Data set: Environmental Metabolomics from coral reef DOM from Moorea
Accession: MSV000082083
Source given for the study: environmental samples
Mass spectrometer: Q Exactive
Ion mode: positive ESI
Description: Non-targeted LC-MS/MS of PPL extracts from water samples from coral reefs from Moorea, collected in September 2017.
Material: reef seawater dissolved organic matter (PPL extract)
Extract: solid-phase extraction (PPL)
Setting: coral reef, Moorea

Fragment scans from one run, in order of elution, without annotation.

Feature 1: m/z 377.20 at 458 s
(107.0855, 214)
(109.0650, 203)
(119.0858, 224)
(171.1167, 199)
(299.1644, 291)
(313.1796, 238)
(331.1906, 202)
(341.1754, 195)
(359.1857, 374)
(377.1950, 999)

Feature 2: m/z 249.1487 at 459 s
(95.0492, 999)
(107.0857, 126)
(119.0856, 157)
(161.0959, 147)
(171.1170, 118)
(189.0902, 119)
(189.1275, 219)
(203.1432, 140)
(231.1379, 290)
(249.1478, 897)

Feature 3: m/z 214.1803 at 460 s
(81.0702, 380)
(91.0543, 127)
(95.0857, 153)
(105.0700, 156)
(119.0857, 161)
(147.1170, 338)
(165.1277, 150)
(182.1543, 248)
(197.1538, 159)
(214.1804, 999)

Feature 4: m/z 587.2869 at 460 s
(242.1417, 65)
(286.1303, 27)
(333.1841, 43)
(337.1424, 26)
(392.1973, 35)
(406.2136, 32)
(450.2030, 102)
(464.2184, 23)
(465.2265, 999)
(587.2908, 172)

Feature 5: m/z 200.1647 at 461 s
(81.0702, 959)
(85.0650, 543)
(95.0857, 999)
(105.0701, 142)
(119.0857, 163)
(121.1013, 148)
(123.1170, 172)
(147.1170, 558)
(165.1277, 477)
(183.1384, 192)

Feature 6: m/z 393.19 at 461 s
(107.0857, 311)
(157.1010, 284)
(173.0963, 279)
(255.1389, 260)
(269.1555, 277)
(315.1609, 336)
(329.1775, 262)
(347.1877, 259)
(375.1786, 414)
(393.1890, 999)

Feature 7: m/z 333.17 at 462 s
(111.0443, 85)
(115.0756, 999)
(129.0548, 121)
(147.0653, 84)
(171.1169, 62)
(183.1020, 114)
(201.1123, 70)
(287.1647, 68)
(315.1595, 89)
(333.1688, 217)

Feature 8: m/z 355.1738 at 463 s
(81.0702, 274)
(93.0702, 238)
(95.0855, 246)
(107.0859, 276)
(109.1013, 258)
(119.0858, 276)
(121.1014, 273)
(159.1174, 282)
(338.1682, 247)
(355.1742, 999)

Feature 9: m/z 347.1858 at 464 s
(107.0855, 164)
(157.1017, 190)
(245.1369, 259)
(269.1540, 223)
(283.1696, 289)
(287.1646, 166)
(301.1800, 223)
(311.1641, 190)
(329.1749, 369)
(347.1850, 999)

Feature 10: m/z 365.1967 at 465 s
(107.0857, 455)
(119.0860, 408)
(145.1015, 370)
(157.1016, 377)
(171.1170, 398)
(287.1645, 428)
(301.1797, 502)
(329.1750, 531)
(347.1860, 755)
(365.1961, 999)

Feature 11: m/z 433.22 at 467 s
(81.0701, 881)
(93.0702, 847)
(95.0857, 852)
(107.0857, 999)
(133.1013, 879)
(173.0963, 827)
(192.1386, 788)
(333.1272, 898)
(401.1576, 840)
(415.2118, 997)

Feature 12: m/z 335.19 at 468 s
(75.0445, 425)
(121.1016, 420)
(133.1013, 505)
(157.1015, 442)
(159.1171, 453)
(173.0959, 431)
(183.1176, 451)
(294.1013, 999)
(299.1642, 451)
(317.1749, 757)

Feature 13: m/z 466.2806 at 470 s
(84.0447, 91)
(102.0551, 147)
(111.0441, 56)
(124.0757, 68)
(128.0178, 59)
(142.0865, 69)
(234.1494, 89)
(431.2032, 56)
(448.2701, 999)
(466.2816, 764)

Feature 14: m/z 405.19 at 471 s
(107.0856, 128)
(119.0858, 170)
(123.0806, 125)
(145.1015, 130)
(159.0808, 130)
(159.1169, 135)
(214.2170, 286)
(387.1754, 209)
(387.2224, 159)
(405.1884, 999)

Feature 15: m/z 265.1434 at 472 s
(105.0700, 143)
(131.0856, 151)
(135.0805, 162)
(145.1016, 164)
(159.1171, 726)
(187.1120, 357)
(205.1225, 172)
(219.1378, 141)
(247.1330, 999)
(265.1434, 849)

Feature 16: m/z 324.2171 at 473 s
(109.0649, 471)
(109.1013, 816)
(137.0961, 64)
(151.0755, 999)
(191.1069, 57)
(231.1377, 56)
(233.1175, 49)
(289.1791, 181)
(307.1526, 61)
(307.1897, 52)

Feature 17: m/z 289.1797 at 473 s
(95.0492, 223)
(109.0649, 524)
(109.1013, 234)
(119.0856, 109)
(145.1015, 108)
(151.0755, 999)
(229.1221, 115)
(231.1382, 107)
(271.1695, 181)
(289.1796, 509)

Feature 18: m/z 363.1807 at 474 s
(83.0493, 481)
(119.0857, 193)
(145.1017, 215)
(157.1014, 206)
(161.0962, 213)
(285.1489, 216)
(299.1638, 285)
(317.1754, 219)
(345.1696, 422)
(363.1788, 999)

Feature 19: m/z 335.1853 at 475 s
(107.0857, 353)
(119.0856, 340)
(133.1014, 333)
(145.1013, 334)
(159.1173, 343)
(257.1535, 356)
(271.1695, 404)
(289.1797, 304)
(317.1747, 690)
(335.1848, 999)

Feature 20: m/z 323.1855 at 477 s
(145.1012, 646)
(159.1170, 756)
(185.1326, 789)
(227.1431, 695)
(231.1019, 710)
(245.1537, 724)
(273.1483, 803)
(287.1641, 670)
(305.1743, 873)
(323.1844, 999)

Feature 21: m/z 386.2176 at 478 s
(133.0648, 98)
(164.1071, 120)
(173.1328, 81)
(206.1543, 769)
(224.1649, 999)
(294.1697, 110)
(305.1742, 49)
(319.1538, 58)
(337.1650, 62)
(351.1806, 73)

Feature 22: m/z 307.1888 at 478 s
(99.0440, 118)
(109.0648, 72)
(119.0856, 74)
(145.1013, 75)
(187.1119, 98)
(229.1228, 71)
(271.1682, 70)
(289.1433, 72)
(289.1790, 142)
(307.1875, 999)

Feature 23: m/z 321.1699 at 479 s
(109.1014, 251)
(119.0857, 233)
(145.1013, 271)
(243.1380, 224)
(257.1537, 283)
(258.1575, 219)
(275.1641, 304)
(303.1589, 582)
(303.1951, 233)
(321.1680, 999)

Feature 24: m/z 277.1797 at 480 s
(109.0650, 209)
(121.1012, 223)
(123.0805, 311)
(157.1013, 151)
(213.1639, 186)
(217.1222, 140)
(231.1390, 151)
(231.1743, 443)
(259.1329, 135)
(277.1797, 999)

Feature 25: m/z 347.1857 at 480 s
(107.0857, 208)
(145.1017, 176)
(161.0964, 279)
(269.1539, 214)
(283.1696, 265)
(291.1229, 207)
(301.1794, 217)
(311.1634, 210)
(329.1748, 421)
(347.1846, 999)

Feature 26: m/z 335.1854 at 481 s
(95.0856, 315)
(107.0854, 332)
(119.0859, 325)
(133.1011, 319)
(257.1538, 328)
(299.1639, 311)
(299.2004, 328)
(317.1744, 487)
(317.2110, 512)
(335.1850, 999)

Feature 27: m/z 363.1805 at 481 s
(107.0858, 260)
(157.1016, 209)
(271.1676, 222)
(285.1491, 250)
(299.1639, 285)
(303.1600, 213)
(317.1747, 258)
(345.1699, 365)
(345.2068, 231)
(363.1790, 999)

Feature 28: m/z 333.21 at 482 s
(107.0857, 524)
(145.1015, 494)
(159.1170, 444)
(171.1170, 452)
(213.1275, 484)
(269.1891, 477)
(273.1486, 450)
(287.1644, 595)
(315.1586, 807)
(315.1956, 999)

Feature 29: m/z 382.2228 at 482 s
(139.0755, 82)
(147.1169, 97)
(195.1380, 90)
(273.1846, 193)
(283.1689, 83)
(291.1952, 207)
(301.1794, 249)
(319.1902, 187)
(347.1858, 999)
(365.1965, 529)

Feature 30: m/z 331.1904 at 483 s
(99.0440, 184)
(145.0649, 87)
(157.1015, 74)
(171.0808, 96)
(203.1068, 895)
(215.1071, 79)
(227.1432, 71)
(285.1849, 119)
(313.1795, 162)
(331.1904, 999)

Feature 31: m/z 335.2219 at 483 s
(95.0856, 270)
(173.1327, 368)
(205.1226, 309)
(217.1227, 261)
(219.1383, 319)
(243.1381, 401)
(299.1998, 445)
(305.2109, 546)
(317.2109, 999)
(335.2212, 507)

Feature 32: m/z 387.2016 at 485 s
(83.0493, 188)
(111.0442, 886)
(115.0755, 182)
(129.0547, 353)
(143.0704, 191)
(161.0810, 118)
(169.0861, 208)
(201.1123, 999)
(227.1279, 138)
(387.2049, 216)

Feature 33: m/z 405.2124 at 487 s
(101.0598, 85)
(111.0442, 570)
(115.0754, 105)
(129.0547, 249)
(143.0704, 126)
(169.0863, 121)
(187.0966, 128)
(201.1122, 999)
(245.1385, 475)
(387.2032, 89)

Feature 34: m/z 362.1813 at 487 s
(87.0441, 122)
(109.1013, 117)
(125.0961, 156)
(127.1118, 613)
(143.0704, 212)
(155.0704, 999)
(173.0812, 119)
(241.1069, 100)
(259.1177, 147)
(345.1569, 202)

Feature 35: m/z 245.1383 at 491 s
(83.0494, 219)
(93.0699, 61)
(95.0856, 67)
(101.0599, 525)
(111.0442, 999)
(129.0547, 589)
(147.0654, 168)
(169.0862, 192)
(187.0968, 331)
(245.1375, 662)

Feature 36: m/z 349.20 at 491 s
(95.0855, 358)
(107.0855, 368)
(119.0859, 364)
(151.0757, 401)
(181.1225, 380)
(187.1120, 321)
(285.1848, 424)
(313.1792, 344)
(331.1907, 599)
(349.2006, 999)

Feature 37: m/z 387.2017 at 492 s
(83.0493, 193)
(111.0441, 872)
(115.0754, 181)
(129.0547, 368)
(143.0704, 166)
(161.0810, 117)
(169.0862, 234)
(201.1122, 999)
(227.1280, 154)
(387.2064, 221)

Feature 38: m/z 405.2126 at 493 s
(83.0493, 130)
(101.0598, 109)
(111.0442, 540)
(115.0756, 91)
(129.0547, 217)
(143.0704, 107)
(169.0863, 122)
(187.0967, 133)
(201.1122, 999)
(245.1382, 344)

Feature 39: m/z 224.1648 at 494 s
(89.0597, 31)
(110.0600, 38)
(138.0914, 61)
(150.0913, 35)
(155.9745, 53)
(159.9693, 32)
(164.1066, 191)
(178.1229, 33)
(206.1542, 631)
(224.1648, 999)

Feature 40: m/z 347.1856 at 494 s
(95.0856, 239)
(119.0855, 277)
(121.1012, 278)
(133.1013, 249)
(149.0961, 227)
(283.1698, 255)
(287.1640, 225)
(301.1795, 263)
(329.1745, 515)
(347.1842, 999)

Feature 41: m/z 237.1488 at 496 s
(83.0858, 254)
(107.0856, 311)
(111.0441, 243)
(149.1327, 324)
(159.1172, 310)
(177.1275, 358)
(179.1069, 505)
(195.1381, 559)
(219.1382, 282)
(237.1486, 999)

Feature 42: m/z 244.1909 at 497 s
(81.0701, 65)
(83.0857, 79)
(93.0700, 61)
(107.0856, 63)
(149.1327, 254)
(159.1170, 49)
(166.1592, 185)
(167.1432, 131)
(184.1698, 52)
(212.1647, 999)

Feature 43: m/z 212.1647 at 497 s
(81.0701, 248)
(83.0857, 280)
(88.9528, 196)
(93.0699, 224)
(95.0855, 147)
(107.0856, 266)
(149.1328, 463)
(166.1591, 697)
(167.1435, 175)
(212.1648, 999)

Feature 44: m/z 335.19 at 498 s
(109.1013, 504)
(119.0857, 527)
(159.1172, 461)
(187.1119, 453)
(257.1544, 471)
(271.1695, 472)
(299.1642, 481)
(303.1594, 475)
(317.1752, 999)
(317.2114, 602)

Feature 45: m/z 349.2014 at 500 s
(109.1013, 634)
(119.0858, 299)
(159.1169, 298)
(193.0862, 999)
(271.1695, 303)
(285.1851, 565)
(303.1951, 365)
(313.1797, 359)
(331.1906, 664)
(349.1974, 927)

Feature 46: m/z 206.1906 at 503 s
(91.0543, 87)
(116.0527, 34)
(119.0493, 999)
(129.0697, 28)
(133.0650, 46)
(135.1045, 33)
(146.0605, 55)
(164.1067, 49)
(171.1172, 29)
(206.1905, 637)

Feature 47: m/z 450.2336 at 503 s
(83.0493, 26)
(101.0598, 878)
(111.0441, 204)
(129.0547, 106)
(147.0653, 37)
(169.0864, 49)
(187.0966, 999)
(287.1488, 306)
(373.1865, 52)

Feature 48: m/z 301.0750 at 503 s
(81.0701, 60)
(95.0856, 63)
(107.0858, 61)
(119.0854, 62)
(121.1012, 59)
(145.1016, 68)
(157.1013, 56)
(226.2160, 64)
(255.1751, 64)
(301.0750, 999)

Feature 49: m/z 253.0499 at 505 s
(88.0217, 726)
(100.0757, 136)
(116.0529, 999)
(119.9937, 137)
(148.0250, 467)

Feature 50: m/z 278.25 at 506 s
(135.0795, 21)
(162.1032, 21)
(163.1118, 57)
(233.1902, 999)
(278.2486, 517)

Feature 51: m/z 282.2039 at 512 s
(221.9559, 18)
(241.1694, 206)
(247.1696, 5)
(250.1776, 25)
(265.1432, 7)
(282.2036, 999)

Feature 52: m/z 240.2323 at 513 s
(81.0702, 32)
(83.0857, 23)
(85.1014, 22)
(93.0699, 15)
(95.0856, 62)
(109.1015, 26)
(121.1012, 17)
(183.1745, 44)
(222.0410, 28)
(240.2324, 999)

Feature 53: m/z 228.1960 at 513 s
(81.0701, 299)
(83.0857, 90)
(95.0856, 405)
(109.1013, 80)
(119.0857, 144)
(133.1013, 114)
(161.1327, 226)
(196.1697, 260)
(211.1698, 149)
(228.1944, 999)

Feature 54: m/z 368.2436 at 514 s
(159.1171, 191)
(173.1327, 307)
(227.1796, 102)
(245.1901, 428)
(269.1899, 201)
(287.2004, 999)
(305.2108, 688)
(315.1954, 147)
(333.2059, 411)
(351.2171, 191)

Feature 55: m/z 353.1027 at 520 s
(98.0965, 999)
(101.0599, 25)
(173.0810, 40)
(174.0850, 33)
(239.1579, 690)
(272.1376, 597)
(273.1453, 43)
(288.1328, 36)
(289.1405, 109)
(353.1028, 319)

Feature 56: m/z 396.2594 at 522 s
(89.0598, 137)
(99.0441, 205)
(101.0597, 198)
(101.0961, 29)
(129.0546, 231)
(145.1223, 144)
(173.0809, 999)
(291.1438, 33)

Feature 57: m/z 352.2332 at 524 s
(89.0598, 42)
(99.0441, 233)
(101.0598, 306)
(101.0962, 83)
(129.0547, 408)
(145.1225, 20)
(173.0810, 999)
(189.1486, 120)

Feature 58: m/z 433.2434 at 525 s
(101.0598, 279)
(111.0441, 999)
(115.0754, 286)
(129.0546, 550)
(143.0704, 743)
(147.0652, 179)
(161.0810, 694)
(183.1017, 212)
(201.1122, 377)
(215.1280, 984)

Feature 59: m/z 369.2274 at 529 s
(87.0442, 577)
(89.0599, 39)
(121.0649, 624)
(133.0860, 41)
(161.0963, 27)
(163.0754, 167)
(177.1275, 752)
(207.1018, 999)
(219.1380, 37)
(263.1642, 128)

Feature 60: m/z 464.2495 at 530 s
(101.0598, 999)
(111.0441, 288)
(115.0754, 147)
(129.0547, 339)
(147.0653, 177)
(183.1017, 285)
(187.0966, 323)
(201.1122, 984)
(301.1644, 318)
(387.2019, 70)
